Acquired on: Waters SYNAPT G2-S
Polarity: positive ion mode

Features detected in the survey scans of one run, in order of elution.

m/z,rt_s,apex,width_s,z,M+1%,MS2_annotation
170.128,1414,3.1e2,10,-,-,
483.343,1414,8.1e2,6,1,23,
449.308,1414,5.9e2,6,-,-,
491.278,1415,6.6e2,6,-,-,
488.297,1415,1.7e3,9,1,29,
446.266,1415,4.6e2,3,-,-,
337.252,1415,6.4e2,6,-,-,
510.279,1415,6.1e2,5,1,49,
489.299,1418,3.7e2,3,-,-,
504.262,1421,3.2e2,3,-,-,
279.093,1422,3.7e2,1,-,-,
140.002,1422,3.5e2,2,-,-,
449.308,1425,4.8e2,4,-,-,
468.321,1426,3.8e2,2,-,-,
491.278,1431,6.2e2,1,-,-,
948.660,1431,3.6e2,5,-,-,
504.263,1431,9.2e2,3,-,-,
466.316,1432,1.0e4,23,-,-,C26H44NO6+
430.295,1432,5.6e3,24,-,-,
372.310,1432,7.6e2,18,-,-,
525.370,1432,5.2e2,4,-,-,
432.297,1432,3.3e2,2,-,-,
488.298,1432,3.2e3,22,-,-,
953.603,1432,4.3e2,7,-,-,
446.267,1432,3.5e2,4,-,-,
484.347,1432,3.4e2,5,-,-,
949.653,1432,4.9e2,4,1,38,
431.298,1432,1.7e3,20,-,-,
505.267,1433,3.4e2,10,-,-,
491.280,1434,4.4e2,3,-,-,
511.282,1434,3.3e2,2,-,-,
412.284,1434,7.1e3,23,-,-,
510.279,1434,8.2e2,21,-,-,
484.344,1434,5.9e2,4,-,-,
111.092,1434,4.8e2,5,-,-,
948.650,1435,8.3e2,11,-,-,
448.305,1435,3.3e3,22,-,-,
338.255,1435,5.2e2,1,-,-,
953.610,1435,4.8e2,2,-,-,
170.128,1435,3.9e2,5,-,-,
504.268,1435,8.2e2,4,1,40,
491.277,1435,7.6e2,2,-,-,
495.232,1435,3.4e2,2,-,-,
449.309,1436,1.1e3,13,-,-,
140.002,1436,4.8e2,3,-,-,
319.241,1436,4.1e2,7,-,-,
524.369,1436,1.4e3,7,-,-,
413.287,1436,2.5e3,21,-,-,
483.342,1436,1.3e3,20,-,-,
446.267,1436,3.9e2,3,-,-,
432.301,1437,3.2e2,4,-,-,
331.214,1438,4.8e2,1,2,41,
337.252,1438,1.3e3,16,-,-,
489.301,1438,1.0e3,16,-,-,
414.290,1438,5.7e2,1,-,-,
504.267,1438,7.8e2,2,-,-,
467.319,1439,3.1e3,25,-,-,
953.603,1439,4.7e2,2,-,-,
158.013,1439,3.2e2,3,-,-,
953.609,1439,3.3e2,7,-,-,
949.654,1440,4.5e2,5,-,-,
432.297,1441,3.5e2,5,-,-,
468.322,1441,7.4e2,6,1,10,
338.256,1441,3.9e2,4,-,-,
167.155,1441,3.4e2,3,-,-,
954.617,1442,3.9e2,4,-,-,
504.263,1445,7.1e2,6,-,-,
447.252,1445,6.4e2,5,-,-,
484.344,1445,3.6e2,5,-,-,
171.149,1446,3.4e2,1,-,-,
291.136,1447,6.3e2,2,-,-,
490.303,1447,3.3e2,1,-,-,
171.113,1447,3.3e2,6,-,-,
414.293,1447,3.3e2,2,-,-,
948.648,1448,4.7e2,2,1,69,
524.368,1448,8.6e2,2,1,25,
484.346,1449,3.4e2,1,-,-,
291.136,1450,4.2e2,6,-,-,
446.266,1452,4.3e2,3,-,-,
158.013,1452,3.4e2,1,-,-,
491.277,1452,5.3e2,4,1,21,
337.255,1453,4.1e2,4,-,-,
449.309,1453,7.0e2,5,-,-,
504.260,1453,3.5e2,2,-,-,
510.286,1453,3.9e2,2,-,-,
170.129,1454,3.7e2,6,-,-,
111.092,1454,5.0e2,3,-,-,
331.211,1455,3.5e2,3,2,39,
491.275,1457,3.3e2,3,-,-,
446.270,1458,4.5e2,2,1,27,
449.307,1460,4.0e2,2,-,-,
413.288,1461,5.9e2,5,-,-,
491.281,1461,3.3e2,2,-,-,
468.321,1462,3.1e2,1,-,-,
431.302,1462,4.6e2,2,-,-,
431.297,1464,4.1e2,2,-,-,
467.311,1464,3.6e2,1,-,-,
337.251,1464,4.0e2,1,-,-,
495.227,1465,3.9e2,2,-,-,
426.320,1465,3.4e2,2,-,-,
111.091,1468,4.7e2,2,-,-,
491.280,1470,4.5e2,1,-,-,
111.091,1471,4.2e2,3,-,-,
413.286,1471,3.5e2,2,-,-,
140.002,1472,6.9e2,5,-,-,
158.012,1475,4.2e2,2,-,-,
111.092,1476,4.9e2,2,-,-,
167.154,1476,3.2e2,1,-,-,
171.149,1477,3.3e2,3,-,-,
140.002,1479,3.5e2,2,-,-,
447.255,1479,5.6e2,2,1,40,
491.278,1479,4.9e2,1,-,-,
372.310,1481,5.6e2,4,-,-,
446.269,1485,3.4e2,2,-,-,
374.274,1487,3.6e2,3,-,-,
427.322,1488,4.0e2,3,-,-,
431.276,1489,4.4e2,2,-,-,
129.103,1491,3.2e2,1,-,-,
279.093,1492,3.2e2,2,-,-,
432.279,1498,3.4e2,1,-,-,
